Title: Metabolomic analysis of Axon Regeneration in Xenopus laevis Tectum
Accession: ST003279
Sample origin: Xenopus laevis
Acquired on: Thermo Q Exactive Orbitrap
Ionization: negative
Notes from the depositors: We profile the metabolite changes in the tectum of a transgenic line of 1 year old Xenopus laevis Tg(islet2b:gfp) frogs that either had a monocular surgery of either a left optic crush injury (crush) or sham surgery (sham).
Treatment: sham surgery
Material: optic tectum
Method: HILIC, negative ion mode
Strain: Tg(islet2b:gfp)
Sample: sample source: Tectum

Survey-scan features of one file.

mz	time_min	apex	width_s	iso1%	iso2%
126.8802	5.05	2.6e5	4	-	-
203.8444	5.05	2.6e5	6	-	-
161.8494	5.05	2.3e5	6	-	-
130.0501	5.05	2.3e5	7	-	-
84.9501	5.05	2.3e5	4	-	-
250.1121	5.05	2.2e5	4	-	-
163.8465	5.05	2.1e5	6	-	-
155.8737	5.05	2.1e5	4	-	-
91.0024	5.07	1.2e8	9	-	-
160.8413	5.16	6.2e6	4	-	-
91.0025	5.19	9.3e7	8	-	-
160.8416	5.19	1.3e7	5	-	-
162.8385	5.19	1.2e7	5	2	31
132.8670	5.19	7.8e6	6	-	-
134.8644	5.19	6.4e6	3	-	-
208.0646	5.19	5.2e6	4	11	30
218.0935	5.19	4.3e6	6	12	-
112.9846	5.19	3.3e6	5	-	-
170.8704	5.19	2.0e6	4	1	65
136.8623	5.19	1.9e6	7	-	-
80.9737	5.19	1.6e6	6	-	-
186.1034	5.19	7.7e5	6	10	-
286.0815	5.19	7.1e5	7	13	-
82.9707	5.19	6.2e5	7	-	-
166.8326	5.19	3.7e5	6	-	-
158.9905	5.19	3.5e5	7	-	-
138.8594	5.19	3.3e5	6	-	-
126.8801	5.19	3.1e5	4	-	-
256.0500	5.19	2.7e5	4	-	-
381.1609	5.19	2.7e5	4	22	25
173.0847	5.19	2.6e5	4	12	-
174.8645	5.19	2.2e5	4	-	-
128.9587	5.21	2.3e6	3	6	18
134.8645	5.23	4.8e6	5	-	-
173.0909	5.25	3.8e6	6	-	-
190.9282	5.25	1.4e6	5	2	4
118.9298	5.25	1.1e6	6	-	-
180.8992	5.25	1.1e6	7	2	31
214.1350	5.25	8.0e5	6	14	-
212.9209	5.25	3.7e5	4	-	-
120.9269	5.25	3.7e5	6	-	-
108.9010	5.25	3.5e5	6	-	-
155.8735	5.25	2.8e5	6	-	-
146.9379	5.25	2.6e5	5	-	-
225.0616	5.25	2.5e5	4	-	-
148.0067	5.25	2.5e5	6	-	-
272.0096	5.25	2.4e5	5	-	-
282.0383	5.25	2.3e5	4	-	-
254.1250	5.25	2.0e5	4	-	-
130.0502	5.25	2.0e5	6	-	-
110.8981	5.25	2.0e5	6	-	-
91.0024	5.26	1.5e7	7	13	-
112.9845	5.32	6.2e5	4	-	-
172.0874	5.35	8.7e6	5	10	-
132.8669	5.37	1.6e6	4	-	-
128.9586	5.37	1.1e6	5	2	1
208.0645	5.37	8.7e5	5	-	-
218.0934	5.37	8.4e5	5	12	-
134.8640	5.37	7.9e5	6	-	-
80.9737	5.37	7.0e5	4	-	-
92.0059	5.37	4.4e5	5	-	-
190.9281	5.37	3.3e5	6	-	-
82.9707	5.37	2.8e5	14	-	-
118.9298	5.37	2.2e5	3	-	-
91.0025	5.38	2.1e7	3	0	1
112.9845	5.38	1.6e6	6	-	-
136.8622	5.38	4.3e5	6	-	-
180.8992	5.38	3.4e5	7	-	-
170.8703	5.38	2.7e5	4	-	-
160.8414	5.38	2.3e5	5	-	-
80.9736	5.42	5.2e5	16	-	-
91.0024	5.47	8.8e6	5	-	-
132.8669	5.47	1.1e6	7	-	-
180.8991	5.51	3.3e5	5	4	47
91.0025	5.54	1.7e7	5	0	1
172.0874	5.54	1.3e7	5	10	-
134.8644	5.54	4.9e6	4	-	-
208.0645	5.54	3.3e6	4	10	32
112.9846	5.54	2.9e6	6	-	-
218.0934	5.54	1.7e6	5	12	1
136.8621	5.54	1.3e6	5	-	-
162.8385	5.54	8.6e5	5	-	-
160.8414	5.54	8.5e5	5	-	-
215.0327	5.54	7.6e5	4	6	31
128.9587	5.54	7.6e5	7	-	-
80.9737	5.54	7.3e5	6	1	-
170.8703	5.54	6.5e5	6	-	-
123.9012	5.54	6.4e5	4	-	-
180.8992	5.54	5.8e5	3	2	27
286.0815	5.54	5.3e5	5	15	-
225.0616	5.54	4.9e5	5	7	2
190.9281	5.54	4.8e5	6	4	4
172.8673	5.54	4.0e5	6	3	16
92.0059	5.54	3.7e5	7	-	-
82.9530	5.54	3.6e5	4	-	-
214.1349	5.54	3.0e5	5	10	-
125.8993	5.54	2.9e5	4	5	34
186.1033	5.54	2.8e5	5	12	-
221.0529	5.54	2.6e5	5	-	-
89.0233	5.54	2.5e5	5	-	-
